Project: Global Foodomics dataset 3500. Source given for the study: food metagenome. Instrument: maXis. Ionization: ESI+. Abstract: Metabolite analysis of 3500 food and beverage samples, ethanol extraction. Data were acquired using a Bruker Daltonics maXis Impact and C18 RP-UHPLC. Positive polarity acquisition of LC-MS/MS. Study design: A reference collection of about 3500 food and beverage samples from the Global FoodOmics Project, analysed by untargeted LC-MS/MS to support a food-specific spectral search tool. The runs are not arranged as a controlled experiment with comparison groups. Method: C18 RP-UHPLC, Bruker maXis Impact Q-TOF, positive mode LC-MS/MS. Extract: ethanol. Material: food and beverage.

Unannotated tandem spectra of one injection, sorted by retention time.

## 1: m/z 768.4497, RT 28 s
very strong, 50-100%	768.450
strong, 20-50%	244.130 / 646.888
medium, 5-20%	488.802 / 519.316 / 632.891 / 633.392 / 647.391 / 647.893 / 759.936
weak, 0-5%	110.072 / 147.076 / 227.103 / 231.126 / 245.132 / 254.160 / 266.125 / 382.257 / 436.228 / 489.302 / 561.833 / 562.338 / 564.324 / 590.346 / 590.843 / 624.376 / 633.895 / 638.377 / 638.881 / 648.393 / 679.353 / 695.421 / 729.452 / 746.476 / 759.444 / 760.437

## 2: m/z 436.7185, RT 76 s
very strong, 50-100%	308.160 / 391.196
strong, 20-50%	110.071 / 143.081 / 211.105 / 227.113 / 419.191
medium, 5-20%	129.102 / 138.051 / 266.110 / 290.145 / 309.160 / 392.196 / 420.190
weak, 0-5%	84.080 / 104.052 / 169.062 / 191.083 / 209.107 / 375.200

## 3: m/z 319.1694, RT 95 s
very strong, 50-100%	136.075 / 269.124
strong, 20-50%	268.140 / 286.149
medium, 5-20%	84.045 / 86.098 / 91.055 / 112.087 / 115.085 / 119.048 / 137.078 / 181.097 / 185.103 / 209.091 / 210.077 / 227.104 / 240.144 / 251.116 / 270.127 / 275.151 / 292.177
weak, 0-5%	70.066 / 110.071 / 113.093 / 226.119 / 287.156

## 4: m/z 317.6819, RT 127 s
very strong, 50-100%	171.100
strong, 20-50%	129.101
medium, 5-20%	136.075 / 147.078 / 149.059 / 173.129 / 227.105 / 244.131

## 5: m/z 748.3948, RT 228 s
very strong, 50-100%	292.131 / 328.226
strong, 20-50%	136.077 / 169.135 / 181.099 / 197.131 / 421.175
medium, 5-20%	209.093 / 231.172 / 258.110 / 264.136 / 275.104 / 280.168 / 293.134 / 326.174 / 329.229 / 422.179 / 439.259 / 457.268 / 458.271 / 617.299 / 748.390
weak, 0-5%	137.080

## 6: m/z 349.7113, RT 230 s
very strong, 50-100%	226.121
strong, 20-50%	86.098 / 115.087 / 132.103 / 183.151 / 198.125 / 211.146
medium, 5-20%	70.066 / 72.082 / 84.046 / 101.072 / 102.056 / 129.067 / 183.115 / 195.078 / 209.095 / 213.089 / 227.123 / 230.116 / 240.100 / 241.084 / 258.111 / 294.149 / 310.143 / 321.195 / 327.169 / 338.138 / 339.206
weak, 0-5%	140.144 / 167.083 / 181.099 / 199.128 / 228.173 / 276.174 / 311.175 / 322.183

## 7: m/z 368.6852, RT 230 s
very strong, 50-100%	86.097 / 296.058 / 314.070 / 365.116 / 367.169
strong, 20-50%	223.040 / 241.054 / 268.063 / 286.074 / 312.141 / 349.157 / 368.683
medium, 5-20%	140.003 / 176.024 / 193.094 / 249.109 / 252.068 / 254.080 / 257.084 / 269.047 / 282.077 / 284.132 / 297.058 / 300.091 / 302.104 / 315.068 / 350.147 / 351.127 / 353.181 / 354.177 / 366.121

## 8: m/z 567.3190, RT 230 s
very strong, 50-100%	355.164 / 468.250
strong, 20-50%	226.122 / 339.206 / 454.233 / 469.248 / 567.320
medium, 5-20%	70.067 / 86.097 / 101.072 / 136.077 / 183.150 / 198.126 / 211.146 / 213.162 / 219.136 / 227.122 / 258.111 / 321.195 / 327.174 / 338.137 / 339.172 / 340.206 / 356.170 / 357.180 / 426.237 / 440.255 / 441.263 / 455.237 / 539.328 / 540.325
weak, 0-5%	110.073 / 115.087 / 129.104 / 140.145 / 231.115

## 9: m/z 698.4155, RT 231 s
very strong, 50-100%	355.165 / 468.250 / 698.415
strong, 20-50%	226.121 / 454.234 / 567.319 / 585.330
medium, 5-20%	101.072 / 183.151 / 198.125 / 211.146 / 258.111 / 321.195 / 339.206 / 356.167 / 357.179 / 426.239 / 440.254 / 455.237 / 469.253 / 470.264 / 488.276 / 539.324 / 568.317 / 586.333
weak, 0-5%	70.066 / 115.088 / 227.123 / 230.116 / 231.173 / 327.170 / 340.154 / 340.208 / 437.208 / 540.327 / 569.317

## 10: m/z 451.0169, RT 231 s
very strong, 50-100%	129.104
strong, 20-50%	159.093 / 256.146 / 279.137 / 284.142
medium, 5-20%	70.066 / 84.082 / 86.098 / 125.072 / 127.088 / 130.106 / 136.076 / 175.092 / 226.158 / 230.152 / 272.179 / 285.143 / 327.206 / 397.227
weak, 0-5%	84.045 / 130.068 / 208.112 / 209.094 / 257.149 / 280.138

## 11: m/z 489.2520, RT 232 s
very strong, 50-100%	120.082 / 166.088 / 272.138 / 403.180
strong, 20-50%	255.111 / 315.180 / 375.185 / 404.183
medium, 5-20%	70.066 / 84.045 / 101.072 / 112.087 / 121.084 / 155.083 / 157.110 / 167.091 / 183.127 / 183.150 / 188.096 / 200.152 / 202.094 / 213.089 / 227.116 / 237.126 / 273.141 / 293.165 / 316.184 / 347.176 / 358.158 / 376.188 / 386.153 / 405.178
weak, 0-5%	104.055 / 129.104 / 154.099 / 172.110

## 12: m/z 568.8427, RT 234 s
very strong, 50-100%	230.116
strong, 20-50%	226.121 / 339.206 / 468.250
medium, 5-20%	70.066 / 129.103 / 133.062 / 169.135 / 198.126 / 213.089 / 231.118 / 243.138 / 469.253
weak, 0-5%	197.130 / 227.123 / 340.208 / 440.255

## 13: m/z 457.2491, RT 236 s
very strong, 50-100%	136.077
strong, 20-50%	269.128 / 286.155
medium, 5-20%	86.098 / 119.051 / 132.103 / 137.081 / 193.100 / 251.118 / 270.132 / 421.225 / 432.194 / 449.220
weak, 0-5%	91.055 / 268.145

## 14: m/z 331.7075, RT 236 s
very strong, 50-100%	86.098 / 141.104 / 175.121 / 253.170 / 288.207 / 305.165 / 322.192
strong, 20-50%	110.025 / 112.088 / 113.109 / 120.082 / 155.120 / 166.088 / 200.142
medium, 5-20%	70.067 / 87.057 / 98.025 / 115.088 / 138.093 / 156.116 / 158.095 / 171.115 / 183.115 / 183.140 / 185.106 / 209.168 / 211.147 / 254.172 / 262.159 / 263.143 / 270.196 / 271.181 / 289.210 / 306.169 / 314.680 / 323.195

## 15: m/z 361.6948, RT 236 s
very strong, 50-100%	136.077
strong, 20-50%	86.098 / 193.100
medium, 5-20%	84.046 / 120.082 / 127.052 / 132.105 / 137.082 / 183.115 / 194.104 / 197.131 / 221.095 / 243.137 / 288.207 / 316.169 / 322.194
weak, 0-5%	129.068 / 240.102

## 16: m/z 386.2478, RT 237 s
very strong, 50-100%	84.046 / 86.098 / 129.068 / 271.182 / 288.208
strong, 20-50%	102.057 / 115.089 / 136.077 / 143.120 / 175.123 / 197.132 / 226.123 / 240.103 / 253.171 / 355.168
medium, 5-20%	70.067 / 84.083 / 101.071 / 112.089 / 129.104 / 132.103 / 147.079 / 167.086 / 183.154 / 195.079 / 198.130 / 199.185 / 212.107 / 214.161 / 229.157 / 241.088 / 258.112 / 268.120 / 272.187 / 289.211 / 349.156

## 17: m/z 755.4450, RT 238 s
very strong, 50-100%	355.169 / 585.336
strong, 20-50%	226.123 / 454.239 / 525.277 / 586.339 / 624.348 / 755.445
medium, 5-20%	198.128 / 227.126 / 356.171 / 426.244 / 455.242 / 497.282 / 526.280 / 568.311 / 587.342 / 596.352 / 625.351
weak, 0-5%	115.089 / 258.114 / 357.181 / 396.232 / 567.325

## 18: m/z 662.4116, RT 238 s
very strong, 50-100%	662.413
medium, 5-20%	200.144 / 228.139 / 305.168 / 341.189 / 515.340 / 516.344
weak, 0-5%	86.099 / 112.088 / 115.089 / 120.083 / 136.080 / 148.063 / 155.119 / 175.123 / 183.115 / 201.144 / 227.107 / 229.139 / 244.135 / 253.173 / 261.150 / 263.146 / 282.186 / 322.192 / 341.225 / 344.188 / 418.253 / 435.279 / 480.304 / 497.326 / 498.316 / 549.325 / 570.323 / 645.382 / 646.388

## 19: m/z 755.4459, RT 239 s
very strong, 50-100%	226.123 / 355.169 / 585.336
strong, 20-50%	454.239 / 525.277 / 586.339 / 624.348 / 755.445
medium, 5-20%	115.089 / 198.128 / 227.126 / 258.114 / 356.171 / 357.182 / 426.244 / 455.242 / 497.282 / 526.280 / 568.311 / 587.342 / 596.352 / 625.351
weak, 0-5%	327.173 / 396.232 / 567.325

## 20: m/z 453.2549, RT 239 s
very strong, 50-100%	200.143 / 216.102 / 305.167 / 322.194 / 435.280
strong, 20-50%	86.098 / 87.057 / 102.057 / 112.089 / 120.083 / 139.053 / 157.064 / 171.080 / 175.122 / 181.065 / 199.075 / 209.060 / 226.087 / 227.072 / 228.139 / 244.098 / 253.170 / 288.208 / 401.296 / 436.283
medium, 5-20%	88.041 / 115.088 / 153.069 / 166.090 / 183.116 / 185.060 / 199.185 / 254.082 / 323.198 / 339.174 / 367.169

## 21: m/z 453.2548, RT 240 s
very strong, 50-100%	86.098 / 157.064 / 199.075 / 200.144 / 216.102 / 253.171 / 288.209 / 305.166 / 322.193 / 435.280
strong, 20-50%	87.057 / 88.041 / 102.057 / 112.089 / 120.083 / 166.090 / 171.079 / 175.122 / 181.064 / 226.087 / 227.071 / 228.139 / 244.097 / 401.295 / 436.283
medium, 5-20%	84.047 / 115.089 / 139.053 / 183.116 / 185.060 / 199.184 / 209.060 / 263.145 / 306.173 / 323.197 / 339.172

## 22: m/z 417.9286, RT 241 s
very strong, 50-100%	129.105 / 136.078
strong, 20-50%	230.156 / 233.134 / 256.171 / 329.224
medium, 5-20%	70.067 / 84.082 / 86.100 / 91.057 / 112.090 / 115.089 / 120.082 / 130.106 / 137.083 / 181.136 / 183.154 / 185.169 / 210.164 / 212.142 / 235.150 / 236.149 / 239.154 / 254.153 / 256.137 / 261.129 / 274.193 / 275.155 / 294.190 / 303.146 / 311.215 / 321.160 / 325.229 / 338.188 / 341.261 / 369.261

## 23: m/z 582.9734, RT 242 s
very strong, 50-100%	263.144
strong, 20-50%	110.073 / 129.104 / 169.136 / 226.159
medium, 5-20%	70.067 / 84.082 / 115.089 / 120.082 / 136.077 / 155.096 / 166.089 / 181.101 / 197.132 / 209.096 / 217.138 / 245.133 / 248.155 / 261.128 / 264.147 / 266.166 / 274.159 / 312.159 / 320.171 / 326.177 / 371.697 / 372.197 / 377.201 / 385.694 / 389.224 / 395.212 / 498.269 / 526.253 / 579.804 / 580.302
weak, 0-5%	227.162

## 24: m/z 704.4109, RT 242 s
very strong, 50-100%	226.122 / 520.287
strong, 20-50%	198.128 / 389.189 / 521.289
medium, 5-20%	115.089 / 227.126 / 295.170 / 390.192 / 405.222 / 423.232 / 503.260 / 573.315
weak, 0-5%	132.104 / 136.078 / 157.136 / 704.410

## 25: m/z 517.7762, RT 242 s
very strong, 50-100%	116.072 / 129.105 / 136.079 / 155.085 / 185.168
strong, 20-50%	70.067 / 72.083 / 84.045 / 86.098 / 102.057 / 110.073 / 127.088 / 159.115 / 181.064 / 199.074 / 209.059 / 213.162 / 226.087 / 226.159 / 239.154 / 244.098 / 263.143 / 305.169 / 322.194 / 410.258 / 435.281
medium, 5-20%	120.083 / 175.123 / 187.111 / 216.102 / 219.139 / 233.132 / 249.101 / 253.168 / 342.211 / 436.282

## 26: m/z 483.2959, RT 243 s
very strong, 50-100%	215.143
strong, 20-50%	183.152 / 211.148
medium, 5-20%	70.067 / 86.097 / 98.061 / 126.057 / 129.105 / 195.117 / 212.107 / 216.145 / 230.118 / 294.186 / 308.204 / 312.197 / 329.223 / 351.249 / 391.242 / 409.252 / 421.292 / 426.279
weak, 0-5%	84.045 / 171.117 / 217.140 / 280.207 / 309.202

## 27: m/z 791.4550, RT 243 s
very strong, 50-100%	791.455
medium, 5-20%	226.123 / 244.097 / 357.186 / 644.383 / 788.447
weak, 0-5%	120.082 / 200.142 / 242.152 / 245.129 / 253.175 / 258.114 / 260.170 / 263.146 / 264.149 / 291.137 / 305.170 / 339.182 / 345.150 / 355.167 / 371.204 / 373.178 / 404.229 / 418.258 / 454.238 / 458.240 / 470.262 / 528.234 / 533.274 / 585.329 / 626.380 / 640.367 / 641.320 / 645.385 / 777.417 / 789.452

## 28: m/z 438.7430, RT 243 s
very strong, 50-100%	188.074
strong, 20-50%	146.063 / 159.095
medium, 5-20%	70.067 / 84.082 / 104.054 / 110.073 / 120.082 / 129.105 / 130.068 / 132.083 / 136.077 / 144.083 / 181.137 / 183.152 / 185.095 / 189.078 / 205.102 / 211.148 / 226.158 / 266.165 / 274.157 / 331.202 / 386.246
weak, 0-5%	86.098 / 118.067 / 185.133 / 374.248 / 377.203 / 395.211

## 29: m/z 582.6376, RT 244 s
very strong, 50-100%	263.143
strong, 20-50%	110.073 / 129.104 / 169.135 / 226.158
medium, 5-20%	70.067 / 102.055 / 115.088 / 120.082 / 136.077 / 166.088 / 181.101 / 197.133 / 209.096 / 217.135 / 227.159 / 245.131 / 248.154 / 261.126 / 264.146 / 266.166 / 274.158 / 320.169 / 326.177 / 371.216 / 371.695 / 377.199 / 385.693 / 389.226 / 395.210 / 526.255 / 579.801 / 580.302
weak, 0-5%	155.095 / 240.134 / 389.199

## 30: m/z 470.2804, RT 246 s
very strong, 50-100%	129.104
strong, 20-50%	127.088 / 136.077 / 155.084 / 229.157 / 256.148 / 284.143
medium, 5-20%	70.067 / 84.082 / 86.097 / 112.088 / 115.088 / 125.073 / 130.106 / 159.093 / 175.091 / 226.158 / 227.158 / 230.156 / 233.133 / 235.145 / 239.152 / 240.158 / 254.155 / 257.152 / 261.125 / 272.178 / 275.155 / 285.147 / 295.169 / 342.209 / 382.261 / 397.229 / 410.258 / 434.242 / 451.273

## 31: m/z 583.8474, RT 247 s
very strong, 50-100%	129.103
strong, 20-50%	136.077 / 226.157 / 256.147 / 279.137 / 284.142
medium, 5-20%	70.067 / 84.082 / 86.098 / 115.089 / 125.073 / 127.089 / 130.107 / 157.135 / 159.094 / 175.091 / 226.120 / 230.153 / 233.131 / 235.145 / 239.153 / 260.147 / 261.126 / 263.143 / 272.179 / 285.145 / 389.188 / 397.226 / 405.736 / 406.234 / 455.303 / 516.296 / 525.288 / 536.358 / 550.339 / 554.368

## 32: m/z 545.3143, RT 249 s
very strong, 50-100%	159.093
strong, 20-50%	170.062 / 204.115 / 298.122 / 315.148
medium, 5-20%	130.066 / 132.082 / 132.103 / 160.096 / 181.063 / 183.115 / 187.089 / 200.142 / 205.119 / 215.121 / 225.105 / 287.153 / 299.125 / 316.152 / 341.222 / 352.171 / 414.219 / 511.262
weak, 0-5%	171.065 / 228.136

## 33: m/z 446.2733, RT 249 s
very strong, 50-100%	226.121 / 229.158 / 340.165
strong, 20-50%	326.212 / 425.256
medium, 5-20%	70.066 / 86.097 / 101.072 / 115.088 / 183.151 / 198.126 / 211.146 / 226.086 / 227.123 / 230.160 / 243.110 / 261.160 / 312.169 / 321.196 / 323.138 / 327.214 / 339.207 / 341.167 / 408.229 / 426.260 / 436.224 / 437.223
weak, 0-5%	126.056 / 154.160 / 295.144 / 308.165 / 356.195

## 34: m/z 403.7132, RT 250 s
very strong, 50-100%	120.082 / 219.152 / 245.117
strong, 20-50%	217.136 / 247.147
medium, 5-20%	70.067 / 121.085 / 141.104 / 169.099 / 220.154 / 246.121 / 248.150 / 300.174 / 318.185
weak, 0-5%	148.063 / 218.139 / 227.105 / 296.165 / 316.169 / 321.200

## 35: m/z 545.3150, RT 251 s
very strong, 50-100%	217.136 / 227.106
strong, 20-50%	120.082 / 143.120 / 199.110 / 204.136 / 245.131 / 326.175 / 351.207 / 460.754
medium, 5-20%	70.066 / 72.082 / 129.103 / 141.103 / 147.114 / 159.093 / 169.099 / 170.062 / 171.115 / 186.127 / 218.140 / 219.151 / 228.109 / 246.136 / 298.181 / 315.148 / 327.178 / 338.690 / 339.193 / 352.211 / 374.175 / 445.248 / 450.277 / 461.254 / 471.229 / 473.245

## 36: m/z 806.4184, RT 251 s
very strong, 50-100%	245.117
strong, 20-50%	489.240 / 806.417
medium, 5-20%	120.082 / 169.099 / 217.136 / 219.152 / 246.120 / 247.147 / 316.169 / 318.185 / 392.188 / 415.239 / 490.243 / 534.314 / 560.278 / 561.281 / 562.308
weak, 0-5%	563.311

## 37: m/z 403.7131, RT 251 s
very strong, 50-100%	120.082
strong, 20-50%	217.136 / 219.152 / 245.117 / 247.147
medium, 5-20%	70.067 / 121.086 / 141.104 / 169.099 / 220.155 / 300.175 / 318.185
weak, 0-5%	248.150

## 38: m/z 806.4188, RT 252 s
very strong, 50-100%	245.117
strong, 20-50%	489.241
medium, 5-20%	120.082 / 169.099 / 217.136 / 219.152 / 246.120 / 247.147 / 316.170 / 318.185 / 392.188 / 415.240 / 490.244 / 534.314 / 560.279 / 562.309 / 806.419
weak, 0-5%	561.282

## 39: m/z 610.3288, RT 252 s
very strong, 50-100%	217.136 / 227.106
strong, 20-50%	129.104 / 143.119 / 186.126 / 245.131 / 326.176 / 333.185 / 403.213 / 480.251 / 525.276 / 525.777
medium, 5-20%	70.067 / 120.082 / 148.063 / 169.099 / 171.115 / 199.110 / 218.139 / 228.108 / 246.135 / 268.169 / 276.159 / 298.180 / 327.179 / 374.177 / 403.714 / 445.250 / 471.230 / 473.244 / 476.747 / 481.255 / 526.279 / 560.794 / 561.297 / 579.322

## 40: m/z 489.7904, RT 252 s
very strong, 50-100%	173.131 / 226.122 / 229.158 / 326.212 / 340.166
strong, 20-50%	341.169 / 453.252
medium, 5-20%	70.066 / 86.098 / 115.088 / 174.133 / 198.127 / 227.123 / 230.160 / 243.112 / 312.171 / 323.140 / 327.215 / 408.229 / 425.257 / 426.252 / 437.220 / 454.252
weak, 0-5%	126.057 / 201.126 / 213.131 / 295.147 / 409.228
